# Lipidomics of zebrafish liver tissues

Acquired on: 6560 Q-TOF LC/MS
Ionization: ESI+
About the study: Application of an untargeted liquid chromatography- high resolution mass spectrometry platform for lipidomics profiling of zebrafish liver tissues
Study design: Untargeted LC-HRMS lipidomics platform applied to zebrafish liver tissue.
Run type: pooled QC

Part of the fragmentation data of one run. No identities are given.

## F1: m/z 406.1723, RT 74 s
mz        Abund
===================
200.9701  100
156.9818  39
329.1841  28
303.0688  24
182.9998  20
242.9581  15
247.2167  15
103.1299  14
176.9680  5

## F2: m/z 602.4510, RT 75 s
mz        Abund
===================
313.2177  100
457.3232  20
298.9530  13
251.1269  9
95.0793   5
376.9173  4
407.1755  4

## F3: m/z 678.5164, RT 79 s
mz        Abund
===================
661.4952  100
209.1678  62
251.1244  55
210.1495  51
271.0915  36
389.2051  27
336.2286  20

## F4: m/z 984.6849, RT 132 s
mz        Abund
===================
417.3371  100
905.7040  72
869.6822  19
967.6490  10
435.3507  9
904.6969  8
887.6988  8

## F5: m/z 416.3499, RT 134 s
mz        Abund
===================
399.3253  100
253.1944  23
95.0838   20
201.1619  16
381.3169  14
305.2447  14
363.2958  12
225.1613  12
211.1503  12
382.2265  8
229.1952  6
334.9191  5
241.1916  5
237.1779  5
145.1000  3

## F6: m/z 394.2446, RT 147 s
mz        Abund
===================
377.2625  100
119.0843  21
294.1916  15
376.2568  10
358.2922  9
293.1790  8

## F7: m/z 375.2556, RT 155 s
mz        Abund
===================
292.1991  100
73.0663   79
302.1844  42
275.1762  25
301.1072  22
115.0375  20

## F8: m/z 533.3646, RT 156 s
mz        Abund
===================
401.3395  100
383.3278  22
121.0490  19
443.2206  16
109.1011  13
213.1625  13
151.1092  11
251.1996  10
123.0400  10
463.2887  9
209.1067  9
327.1178  9
454.3922  8
481.2948  7
355.1938  7
85.0299   6
382.3124  6
157.0999  5
400.3297  4
135.1148  4
381.3187  4
179.1776  2

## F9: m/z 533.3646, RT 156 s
mz        Abund
===================
401.3399  100
454.3870  62
121.0485  47
481.2969  28
383.3281  17
113.0549  16
473.2481  14
95.0825   11
419.3513  10
255.0968  9
122.0136  6
400.3249  6
481.4424  5
419.2920  4
463.2881  3
463.8867  3

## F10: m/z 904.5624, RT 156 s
mz        Abund
===================
493.2601  100
869.5947  25
457.2831  8
492.2488  4
493.2192  4
786.8906  2
201.1121  2
885.5610  2

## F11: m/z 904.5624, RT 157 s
mz        Abund
===================
493.2588  100
869.5938  24
904.5640  12
437.3035  6
602.2859  5
80.9465   5

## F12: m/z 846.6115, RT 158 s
mz        Abund
===================
435.3023  100
846.6060  13
434.2927  3

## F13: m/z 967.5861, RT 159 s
mz        Abund
===================
967.5751  100
433.2670  12
549.2358  11
555.2477  10
142.9368  9
457.3098  8
430.3483  6
887.6376  5

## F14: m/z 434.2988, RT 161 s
mz        Abund
===================
120.0876  100
136.0833  72
434.2975  48
174.0989  36
416.2730  30
335.2913  23
121.0916  15
400.9929  15
383.3291  14

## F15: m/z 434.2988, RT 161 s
mz        Abund
===================
119.0846  100
121.0923  40
434.2952  29
179.1131  26
264.1529  19
330.1664  18
416.0312  17
361.2943  16
135.0798  16
283.1366  12
279.1145  11
417.2176  8
359.2871  8
374.2707  7
249.2126  7
120.0837  6
136.0878  3

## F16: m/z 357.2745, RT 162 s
mz        Abund
===================
106.0754  100
204.1827  55
94.0749   50
230.1956  45
316.2324  41
322.2639  37
216.1795  27
297.2166  21
110.1047  19
340.2730  17
137.0952  16

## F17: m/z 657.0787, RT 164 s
mz        Abund
===================
80.9479   100
599.1128  17
242.2874  17
439.1763  14
391.1485  12
269.1533  11
455.2601  10
293.1729  10
640.3762  9
408.2064  7
253.1401  6
625.3992  5

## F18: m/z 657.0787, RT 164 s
mz        Abund
===================
80.9477   100
321.2015  39
599.1131  12

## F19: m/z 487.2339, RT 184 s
mz        Abund
===================
487.2345  100
229.0816  24
91.0662   19
136.1218  17
292.1985  15
87.0415   12
166.1592  10
121.0266  10
367.2633  9
169.0210  8
133.0630  7
384.1326  6
283.1095  3

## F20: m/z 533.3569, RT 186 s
mz        Abund
===================
98.9842   100
155.0460  15
166.1581  10
89.0608   9
255.1145  8
109.0617  6
515.3426  6
121.0621  5
234.1993  5
133.0871  4
153.0560  3
263.1264  3
451.0917  3

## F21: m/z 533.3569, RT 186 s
mz        Abund
===================
98.9850   100
155.0480  29
267.1754  17
212.1142  12
516.3572  12
211.1095  11
343.1721  7
404.2378  5
177.1139  5
287.1635  4
195.1344  4
249.1131  2

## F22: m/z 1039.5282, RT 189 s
mz        Abund
===================
1039.5190 100
73.0295   27
790.0734  11
741.6358  10
580.6863  8
959.2152  4

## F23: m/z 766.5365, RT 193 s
mz        Abund
===================
135.1148  100
452.1547  59
377.2614  48
401.2246  44
505.1164  34
89.0564   18

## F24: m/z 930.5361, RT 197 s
mz        Abund
===================
590.3198  100
531.2461  23
105.0715  16
184.0726  10
104.1060  9
777.3947  7
570.2573  6

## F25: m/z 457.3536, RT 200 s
mz        Abund
===================
457.3505  100
306.6953  24
323.1432  16
165.0883  6
293.9891  6
89.0607   3

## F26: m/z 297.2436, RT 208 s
mz        Abund
===================
281.0427  100
74.0969   90
282.0504  47
209.0769  47
133.1037  45
297.2405  31

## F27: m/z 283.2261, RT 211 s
mz        Abund
===================
242.1508  100
139.1137  39
158.0727  37
243.1542  19
112.0549  18
195.1178  4

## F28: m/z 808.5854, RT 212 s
mz        Abund
===================
808.5757  100
91.0587   21
666.3830  14
184.0717  13
311.1048  12
213.0523  9
309.1877  8

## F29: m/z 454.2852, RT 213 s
mz        Abund
===================
313.2741  100
250.1732  27
239.1479  18
178.1201  14
266.1708  14
314.2791  10
85.0292   9
292.1869  7
251.1633  6

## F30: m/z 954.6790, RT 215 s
mz        Abund
===================
954.6729  100
518.3205  42
938.3613  21
175.1110  20
851.4283  15
95.0493   13

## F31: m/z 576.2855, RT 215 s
mz        Abund
===================
518.3208  100
459.2476  15
576.2804  13
427.2984  12
140.1153  10
378.2703  7
516.2051  6
519.0731  6
286.2457  5
525.3718  4

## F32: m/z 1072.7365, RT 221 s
mz        Abund
===================
1072.7266 100
551.3779  15
544.3431  4
1046.7164 2
546.8362  2

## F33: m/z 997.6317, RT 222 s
mz        Abund
===================
544.3383  100
509.3324  39
545.3380  24
518.3177  14
511.3364  13
593.2520  11
448.2871  10
104.1066  9
510.3400  7
485.2583  6
531.3098  5
519.3425  4

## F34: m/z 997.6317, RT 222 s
mz        Abund
===================
544.3382  100
511.3386  19
509.3330  13
997.6348  9
545.3361  7
510.3377  6
938.5761  5
524.3535  4
876.3550  4
545.2367  3

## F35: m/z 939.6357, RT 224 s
mz        Abund
===================
487.3502  100
454.2909  63
469.3420  48
62.0595   39
313.2736  27
486.3446  26
436.2768  15
903.5775  13
468.3318  9
272.3021  8
346.3395  8
177.0888  3
345.3187  2

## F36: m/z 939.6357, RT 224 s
mz        Abund
===================
487.3530  100
454.2916  97
469.3446  39
939.6332  26
436.2853  11
313.2699  11
436.9659  9
886.6024  9
486.3444  6
455.2665  4

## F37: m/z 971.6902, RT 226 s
mz        Abund
===================
487.3527  100
486.3453  93
468.3366  35
469.3420  26
346.3344  25
62.0612   24
345.3280  21
485.3361  7
561.3265  5
633.3882  4
660.7950  4
486.4290  3
545.3418  3

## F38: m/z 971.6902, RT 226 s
mz        Abund
===================
486.3460  100
487.3537  82
62.0611   16
469.3428  12
468.3259  8
485.3334  8
491.3558  7
142.0274  5
159.1387  4
971.6942  4
551.3748  4
518.3209  2

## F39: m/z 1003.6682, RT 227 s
mz        Abund
===================
518.3207  100
509.3326  46
519.1576  10
487.3462  10
768.4788  8
531.3126  5

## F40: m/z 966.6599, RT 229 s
mz        Abund
===================
487.3520  100
480.3097  73
469.3407  40
480.3433  36
339.2901  23
62.0622   10
123.0817  10
533.3470  9
481.3022  9
480.9021  7
133.0844  7
286.3105  5
488.3550  5
347.3376  4
309.2942  4
481.3440  4
346.8001  3
